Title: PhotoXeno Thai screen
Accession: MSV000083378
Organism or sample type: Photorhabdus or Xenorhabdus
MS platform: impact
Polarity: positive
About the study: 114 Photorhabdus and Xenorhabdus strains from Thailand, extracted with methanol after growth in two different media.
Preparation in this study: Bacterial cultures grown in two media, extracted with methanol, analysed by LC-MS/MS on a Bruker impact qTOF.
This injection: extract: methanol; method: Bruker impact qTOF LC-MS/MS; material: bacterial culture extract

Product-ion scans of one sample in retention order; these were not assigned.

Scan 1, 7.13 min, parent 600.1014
- VERY STRONG, above 60% of base peak: 133.085; 177.112
- STRONG, 25-60%: 102.067; 124.080; 146.093; 155.099; 199.125; 221.138
- MEDIUM, 5-25%: 117.090; 131.069; 134.089; 144.077; 166.091; 168.107; 175.097; 178.116; 188.103; 190.121; 210.116; 212.134; 243.151; 254.144; 265.165; 309.189; 598.243
- WEAK, below 5%: 103.038; 111.072; 113.058; 219.123; 279.841; 287.176; 324.201; 353.216

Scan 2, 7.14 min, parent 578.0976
- VERY STRONG, above 60% of base peak: 124.080; 133.085
- STRONG, 25-60%: 102.066; 146.094; 155.098; 168.107; 177.112; 199.125; 221.138
- MEDIUM, 5-25%: 111.072; 113.058; 117.091; 134.089; 144.078; 146.028; 166.090; 175.097; 188.104; 190.118; 201.109; 209.108; 210.114; 212.134; 243.150; 254.143; 265.164; 270.148; 287.165; 298.167; 309.193; 432.753; 575.323; 576.112
- WEAK, below 5%: 158.093; 258.152; 536.691

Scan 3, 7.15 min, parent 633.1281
- VERY STRONG, above 60% of base peak: 133.085; 177.112
- STRONG, 25-60%: 102.066; 124.080; 146.093; 155.098; 199.125; 221.138
- MEDIUM, 5-25%: 117.090; 131.070; 144.077; 166.090; 168.107; 188.103; 190.120; 210.116; 212.133; 232.130; 243.151; 254.142; 265.165; 309.190
- WEAK, below 5%: 134.088; 175.096; 178.116; 276.158; 287.174; 353.217

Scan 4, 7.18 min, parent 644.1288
- VERY STRONG, above 60% of base peak: 133.085; 177.112
- STRONG, 25-60%: 102.066; 124.080; 146.093; 155.099; 221.138
- MEDIUM, 5-25%: 117.090; 131.070; 144.077; 166.090; 168.107; 188.103; 190.120; 199.125; 210.117; 232.129; 243.152; 265.165; 309.191
- WEAK, below 5%: 111.072; 134.089; 175.098; 178.115; 212.133; 235.793; 254.142; 279.840; 287.176; 353.218

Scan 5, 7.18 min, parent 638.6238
- VERY STRONG, above 60% of base peak: 133.085
- STRONG, 25-60%: 102.067; 124.080; 146.093; 155.099; 177.112; 221.138
- MEDIUM, 5-25%: 117.090; 131.071; 144.076; 166.090; 168.107; 188.104; 190.120; 199.125; 210.117; 232.131; 243.151; 254.142; 265.165; 287.174; 309.189
- WEAK, below 5%: 111.072; 113.059; 134.087; 178.117; 193.110; 265.142; 276.152; 279.816; 301.843; 323.865; 331.195; 353.217

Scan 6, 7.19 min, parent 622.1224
- VERY STRONG, above 60% of base peak: 133.085; 177.112
- STRONG, 25-60%: 102.066; 124.080; 146.094; 155.098; 221.139
- MEDIUM, 5-25%: 111.072; 117.090; 131.069; 134.088; 144.075; 166.089; 168.107; 175.096; 188.102; 190.120; 199.126; 210.116; 232.130; 234.145; 243.151; 265.165; 279.821; 287.177; 297.149; 309.188; 353.064; 353.216
- WEAK, below 5%: 113.060; 147.101; 212.134; 235.791; 254.141; 263.148; 279.841

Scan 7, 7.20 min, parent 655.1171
- VERY STRONG, above 60% of base peak: 133.086; 177.112
- STRONG, 25-60%: 102.066; 124.080; 146.093; 155.099; 221.139
- MEDIUM, 5-25%: 117.090; 131.069; 144.077; 166.091; 168.107; 175.097; 188.103; 190.120; 199.126; 210.116; 232.129; 243.151; 254.143; 265.165; 309.190; 339.048; 651.002
- WEAK, below 5%: 111.072; 113.059; 134.089; 178.116; 212.133; 279.839; 287.175; 340.051; 353.216; 652.004; 652.998; 655.115

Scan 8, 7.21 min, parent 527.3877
- VERY STRONG, above 60% of base peak: 102.067; 133.085; 527.391
- STRONG, 25-60%: 124.080; 177.112
- MEDIUM, 5-25%: 111.072; 128.106; 134.089; 144.077; 146.093; 155.099; 156.101; 166.090; 168.106; 221.140; 224.200; 248.210; 266.223; 385.256
- WEAK, below 5%: 117.091; 131.069; 188.103; 199.126; 210.116; 249.196; 337.258

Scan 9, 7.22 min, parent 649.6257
- VERY STRONG, above 60% of base peak: 133.085
- STRONG, 25-60%: 102.066; 124.080; 146.093; 155.099; 177.112; 221.139; 339.047
- MEDIUM, 5-25%: 117.090; 131.071; 134.089; 144.076; 166.089; 168.107; 175.096; 188.104; 190.120; 199.125; 210.116; 232.129; 243.152; 254.142; 265.165; 279.840; 287.168; 309.192
- WEAK, below 5%: 161.117; 212.132; 219.124; 262.074; 276.157; 301.844; 317.064; 320.183; 357.994; 647.363

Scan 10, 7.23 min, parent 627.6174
- VERY STRONG, above 60% of base peak: 133.085
- STRONG, 25-60%: 102.067; 124.080; 146.093; 155.099; 177.113; 221.139
- MEDIUM, 5-25%: 117.090; 131.070; 134.091; 144.077; 159.098; 166.090; 168.108; 175.096; 188.103; 190.119; 199.126; 210.117; 212.132; 232.131; 243.152; 254.140; 265.161; 287.178; 297.150; 301.844; 309.110; 309.191; 316.846; 348.220; 625.347; 625.835
- WEAK, below 5%: 178.116; 207.786; 298.168

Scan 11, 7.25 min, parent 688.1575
- VERY STRONG, above 60% of base peak: 133.085; 177.112
- STRONG, 25-60%: 102.066; 124.080; 146.093; 155.098; 221.138
- MEDIUM, 5-25%: 117.090; 131.069; 134.089; 144.076; 166.090; 168.107; 175.096; 188.103; 190.121; 199.125; 210.116; 212.133; 232.130; 243.151; 254.143; 265.164; 276.155; 309.189
- WEAK, below 5%: 111.072; 113.059; 178.116; 279.839; 287.175; 353.217

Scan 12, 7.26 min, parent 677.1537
- VERY STRONG, above 60% of base peak: 133.085; 177.112
- STRONG, 25-60%: 102.066; 124.080; 146.093; 155.098; 199.125; 221.139
- MEDIUM, 5-25%: 117.090; 131.069; 134.088; 144.076; 166.089; 168.107; 188.103; 190.119; 210.115; 212.134; 232.130; 243.151; 265.164; 279.842; 309.191
- WEAK, below 5%: 111.072; 113.058; 161.116; 175.096; 178.116; 235.793; 254.145; 276.154; 287.172; 298.168; 323.847; 348.221

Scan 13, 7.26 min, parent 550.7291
- VERY STRONG, above 60% of base peak: 124.080; 133.085
- STRONG, 25-60%: 102.066; 146.093; 155.099; 177.112; 221.139
- MEDIUM, 5-25%: 117.090; 131.070; 144.076; 166.090; 168.107; 175.096; 188.104; 190.120; 199.125; 210.116; 232.130; 243.151; 254.143; 265.164
- WEAK, below 5%: 111.072; 134.089; 178.115; 212.134; 276.157; 309.189

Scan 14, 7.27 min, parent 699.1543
- VERY STRONG, above 60% of base peak: 133.085; 177.112
- STRONG, 25-60%: 124.080; 146.093; 155.099; 221.138
- MEDIUM, 5-25%: 102.067; 117.090; 131.070; 144.076; 166.091; 168.106; 188.103; 190.120; 199.125; 210.116; 212.132; 232.129; 243.151; 254.143; 265.165; 287.177; 309.190
- WEAK, below 5%: 113.059; 134.089; 175.096; 219.122; 235.794; 276.154; 279.841; 331.198

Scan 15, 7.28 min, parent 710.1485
- VERY STRONG, above 60% of base peak: 133.085; 177.112
- STRONG, 25-60%: 102.066; 124.079; 146.093; 155.099; 221.139
- MEDIUM, 5-25%: 113.059; 117.091; 131.069; 134.088; 144.076; 166.090; 168.107; 175.096; 188.103; 190.120; 199.125; 210.116; 212.132; 232.130; 243.152; 254.142; 265.165; 309.189; 353.215; 710.148
- WEAK, below 5%: 147.096; 178.115; 219.123; 235.795; 276.155; 287.176; 331.198; 481.376

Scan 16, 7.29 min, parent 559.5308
- VERY STRONG, above 60% of base peak: 133.085; 177.112
- STRONG, 25-60%: 102.066; 124.080; 146.093; 155.099; 221.138
- MEDIUM, 5-25%: 117.090; 131.070; 134.089; 144.077; 166.090; 168.106; 188.103; 190.119; 199.125; 210.117; 212.133; 232.130; 243.151; 254.143; 265.165; 309.191
- WEAK, below 5%: 175.096; 178.116; 287.173

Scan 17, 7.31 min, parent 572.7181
- VERY STRONG, above 60% of base peak: 124.080; 133.085
- STRONG, 25-60%: 102.067; 146.093; 155.098; 177.112; 221.139
- MEDIUM, 5-25%: 117.090; 131.070; 134.089; 144.076; 166.090; 168.107; 188.103; 190.120; 199.125; 210.115; 243.152; 265.164; 309.191
- WEAK, below 5%: 175.097; 178.116; 212.133; 232.130; 254.142

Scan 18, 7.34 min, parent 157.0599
- VERY STRONG, above 60% of base peak: 128.061
- MEDIUM, 5-25%: 102.045; 115.053; 117.069; 127.053; 129.067; 155.060
- WEAK, below 5%: 116.059; 126.046

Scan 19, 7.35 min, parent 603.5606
- VERY STRONG, above 60% of base peak: 133.085; 177.112
- STRONG, 25-60%: 102.066; 124.080; 146.093; 155.098; 221.138
- MEDIUM, 5-25%: 117.090; 131.070; 144.077; 166.090; 168.107; 188.103; 190.120; 199.125; 212.133; 243.151; 265.164; 309.191
- WEAK, below 5%: 111.071; 134.089; 175.097; 178.115; 210.116; 232.129; 254.143; 279.841; 287.176

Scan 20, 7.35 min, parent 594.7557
- VERY STRONG, above 60% of base peak: 124.080; 133.085; 177.112
- STRONG, 25-60%: 102.066; 146.093; 155.099; 199.125; 221.139
- MEDIUM, 5-25%: 117.090; 131.070; 144.076; 166.090; 168.107; 188.103; 190.120; 210.117; 243.152; 265.164; 309.190
- WEAK, below 5%: 111.072; 134.088; 157.065; 175.096; 178.115; 212.133; 232.130; 279.840; 353.217

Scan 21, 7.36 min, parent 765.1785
- VERY STRONG, above 60% of base peak: 133.085; 177.112
- STRONG, 25-60%: 102.066; 124.080; 146.093; 199.125; 221.139; 765.179
- MEDIUM, 5-25%: 113.060; 117.091; 131.069; 144.075; 155.099; 166.090; 168.106; 178.115; 188.103; 190.120; 210.115; 232.129; 243.152; 254.143; 265.165; 279.839; 287.178; 309.190
- WEAK, below 5%: 134.090; 212.131; 221.114; 276.156; 279.821; 298.167; 353.220; 763.206; 763.421

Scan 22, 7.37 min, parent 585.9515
- VERY STRONG, above 60% of base peak: 133.085; 177.112
- STRONG, 25-60%: 102.067; 124.080; 146.093; 221.138
- MEDIUM, 5-25%: 117.090; 131.070; 144.076; 155.099; 157.064; 166.090; 168.107; 188.103; 190.120; 199.125; 210.117; 232.128; 243.153; 254.142; 265.165
- WEAK, below 5%: 134.088; 175.096; 178.115; 212.132; 287.175; 309.191; 371.112; 407.092; 407.135

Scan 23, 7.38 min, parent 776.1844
- VERY STRONG, above 60% of base peak: 133.085; 177.113
- STRONG, 25-60%: 102.067; 124.080; 146.093; 155.098; 221.138; 754.374; 772.384; 773.388
- MEDIUM, 5-25%: 113.059; 117.090; 131.070; 144.076; 166.090; 168.107; 188.102; 190.121; 199.124; 210.116; 212.132; 232.128; 235.795; 243.152; 254.142; 265.166; 276.155; 279.820; 287.177; 309.191; 353.213; 390.154; 755.377; 772.103; 774.390; 776.191

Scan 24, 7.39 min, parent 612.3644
- VERY STRONG, above 60% of base peak: 133.085; 177.112
- STRONG, 25-60%: 102.066; 124.080; 146.093; 155.099; 221.138
- MEDIUM, 5-25%: 117.090; 131.069; 134.089; 144.077; 166.090; 168.106; 188.103; 190.120; 199.125; 210.116; 212.133; 243.151; 265.164; 309.190; 610.005; 610.339
- WEAK, below 5%: 111.072; 157.064; 175.097; 178.115; 232.129; 254.143; 276.154; 287.176; 412.136; 610.680

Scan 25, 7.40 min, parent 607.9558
- VERY STRONG, above 60% of base peak: 133.085
- STRONG, 25-60%: 102.066; 124.080; 146.093; 155.099; 177.112; 199.125; 221.138
- MEDIUM, 5-25%: 117.090; 134.088; 144.076; 166.090; 168.107; 188.104; 190.121; 210.117; 232.129; 243.151; 254.144; 265.164
- WEAK, below 5%: 111.073; 131.070; 175.096; 178.115; 212.132; 309.191; 353.217; 412.137

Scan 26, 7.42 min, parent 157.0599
- VERY STRONG, above 60% of base peak: 128.061
- MEDIUM, 5-25%: 102.046; 115.053; 127.054; 129.067; 155.060
- WEAK, below 5%: 126.046

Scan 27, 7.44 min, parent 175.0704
- VERY STRONG, above 60% of base peak: 128.061
- STRONG, 25-60%: 129.068
- MEDIUM, 5-25%: 115.053; 117.069; 127.053; 155.060; 157.064
- WEAK, below 5%: 107.048; 130.072

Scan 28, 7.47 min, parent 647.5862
- VERY STRONG, above 60% of base peak: 133.085
- STRONG, 25-60%: 102.066; 124.080; 144.076; 146.093; 155.098; 177.112; 221.138
- MEDIUM, 5-25%: 117.090; 131.069; 134.088; 166.090; 168.107; 175.096; 188.103; 190.120; 193.111; 199.126; 210.115; 232.130; 235.793; 243.150; 254.143; 265.164; 309.191
- WEAK, below 5%: 111.072; 113.060; 161.116; 178.116; 221.116; 222.142; 276.155; 279.822; 287.172; 298.169; 301.843

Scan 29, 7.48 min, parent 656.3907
- VERY STRONG, above 60% of base peak: 133.085; 177.112
- STRONG, 25-60%: 102.066; 124.080; 146.093; 155.099; 166.090; 199.125; 221.139
- MEDIUM, 5-25%: 117.090; 131.069; 144.076; 168.107; 175.097; 188.104; 190.121; 210.116; 212.135; 232.129; 243.151; 254.143; 265.164; 276.155; 309.190; 355.268; 412.134; 654.031; 654.366
- WEAK, below 5%: 134.089; 219.121; 235.792; 279.819; 279.839; 287.174; 353.212; 653.465

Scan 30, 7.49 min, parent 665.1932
- VERY STRONG, above 60% of base peak: 133.085; 177.112
- STRONG, 25-60%: 102.066; 124.080; 146.093; 155.099; 166.090; 221.138
- MEDIUM, 5-25%: 117.090; 131.070; 134.089; 144.077; 168.107; 175.098; 188.104; 190.120; 199.125; 210.116; 212.133; 232.130; 243.151; 254.142; 265.165; 276.157; 309.188; 355.270
- WEAK, below 5%: 113.059; 178.114; 235.790; 269.815; 279.820; 287.176; 298.169; 320.182; 353.219; 663.373

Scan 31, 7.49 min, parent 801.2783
- VERY STRONG, above 60% of base peak: 133.085; 355.270; 412.136
- STRONG, 25-60%: 102.066; 124.081; 144.076; 177.112
- MEDIUM, 5-25%: 117.091; 131.069; 146.094; 155.101; 156.101; 166.090; 175.119; 188.105; 189.105; 190.121; 199.126; 210.115; 212.136; 221.121; 221.138; 237.138; 254.143; 265.163; 285.093; 286.105; 315.265; 317.064; 324.159; 356.273; 381.252; 413.137; 471.162
- WEAK, below 5%: 134.088; 146.058

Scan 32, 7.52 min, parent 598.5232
- VERY STRONG, above 60% of base peak: 133.085; 177.112
- STRONG, 25-60%: 102.066; 124.080; 146.093; 155.098; 221.138
- MEDIUM, 5-25%: 117.090; 131.070; 144.076; 166.090; 168.107; 188.103; 190.120; 199.125; 210.117; 232.130; 243.152; 265.165; 309.184
- WEAK, below 5%: 111.071; 134.089; 175.097; 178.115; 212.134; 254.143; 276.155; 287.175

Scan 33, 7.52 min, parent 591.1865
- VERY STRONG, above 60% of base peak: 133.085; 177.112
- STRONG, 25-60%: 102.066; 124.080; 146.093; 155.098; 221.138
- MEDIUM, 5-25%: 117.091; 131.069; 144.076; 166.090; 168.107; 188.103; 190.120; 199.126; 210.116; 212.133; 232.130; 243.151; 265.165; 309.180
- WEAK, below 5%: 111.072; 113.059; 134.089; 175.096; 178.116; 193.111; 254.144; 279.840; 287.175

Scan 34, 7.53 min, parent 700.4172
- VERY STRONG, above 60% of base peak: 133.085; 177.112
- STRONG, 25-60%: 102.066; 124.080; 146.093; 155.099; 188.103; 221.139
- MEDIUM, 5-25%: 117.090; 131.071; 144.076; 166.090; 168.106; 190.119; 199.125; 210.116; 212.132; 221.118; 232.130; 235.794; 243.150; 254.140; 265.164; 276.155; 309.192; 353.062; 353.194; 369.058; 412.136; 698.059; 698.389; 698.728
- WEAK, below 5%: 287.176; 301.842; 309.174; 355.269

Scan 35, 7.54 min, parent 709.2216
- VERY STRONG, above 60% of base peak: 133.085
- STRONG, 25-60%: 102.066; 124.080; 144.077; 146.093; 155.099; 177.112; 188.103; 221.138
- MEDIUM, 5-25%: 117.090; 131.069; 166.090; 168.106; 175.096; 190.119; 199.126; 210.116; 212.133; 221.118; 232.129; 243.151; 254.141; 265.164; 276.156; 279.821; 294.831; 298.171; 309.171; 309.190; 353.216; 707.609
- WEAK, below 5%: 134.087; 178.115; 235.792; 245.138; 301.843

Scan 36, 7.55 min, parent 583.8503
- VERY STRONG, above 60% of base peak: 102.066; 133.085; 299.165
- STRONG, 25-60%: 124.080; 146.093; 155.099; 177.112; 221.138
- MEDIUM, 5-25%: 117.090; 144.076; 166.090; 168.107; 178.115; 188.103; 190.120; 199.125; 210.116; 232.129; 243.150; 265.164; 300.167; 309.181
- WEAK, below 5%: 113.060; 131.069; 134.088; 175.095; 193.112; 212.133; 234.146; 254.142; 276.154; 301.164

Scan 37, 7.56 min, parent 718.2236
- VERY STRONG, above 60% of base peak: 133.085
- STRONG, 25-60%: 124.079; 146.093; 177.112; 221.139
- MEDIUM, 5-25%: 102.066; 115.075; 117.090; 131.070; 134.089; 144.077; 155.098; 166.090; 168.107; 175.097; 188.104; 190.121; 199.124; 210.116; 212.132; 232.131; 235.793; 243.152; 254.142; 265.164; 276.159; 299.166; 300.168; 369.057
- WEAK, below 5%: 111.072; 161.118; 221.118; 225.787; 279.819; 298.168; 716.209

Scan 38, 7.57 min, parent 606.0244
- VERY STRONG, above 60% of base peak: 133.085
- STRONG, 25-60%: 102.067; 124.080; 146.093; 155.098; 177.112; 221.138
- MEDIUM, 5-25%: 117.090; 131.069; 134.089; 144.076; 166.090; 168.107; 188.103; 190.120; 199.125; 210.116; 212.132; 232.129; 243.151; 254.142; 265.164; 309.190
- WEAK, below 5%: 111.072; 113.059; 178.115; 193.111; 219.121; 276.154; 287.172; 331.102; 331.162; 353.213

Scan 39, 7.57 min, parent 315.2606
- VERY STRONG, above 60% of base peak: 254.057; 271.060; 282.052; 300.063
- STRONG, 25-60%: 226.064; 234.005; 239.034; 255.062
- MEDIUM, 5-25%: 152.063; 157.063; 168.057; 170.035; 196.052; 197.061; 208.051; 209.058; 211.039; 213.053; 217.040; 222.027; 224.046; 225.054; 227.067; 236.048; 240.041; 252.044; 253.048; 256.071; 264.042; 267.029; 268.035; 272.067; 283.057; 286.083; 287.091; 302.042

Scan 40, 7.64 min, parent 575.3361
- VERY STRONG, above 60% of base peak: 102.066; 124.080; 133.085
- STRONG, 25-60%: 177.112; 299.165
- MEDIUM, 5-25%: 117.090; 134.088; 144.075; 146.093; 155.099; 166.090; 168.107; 188.103; 221.137; 300.168
- WEAK, below 5%: 111.072; 113.059; 115.074; 131.070; 190.119; 199.125; 210.115
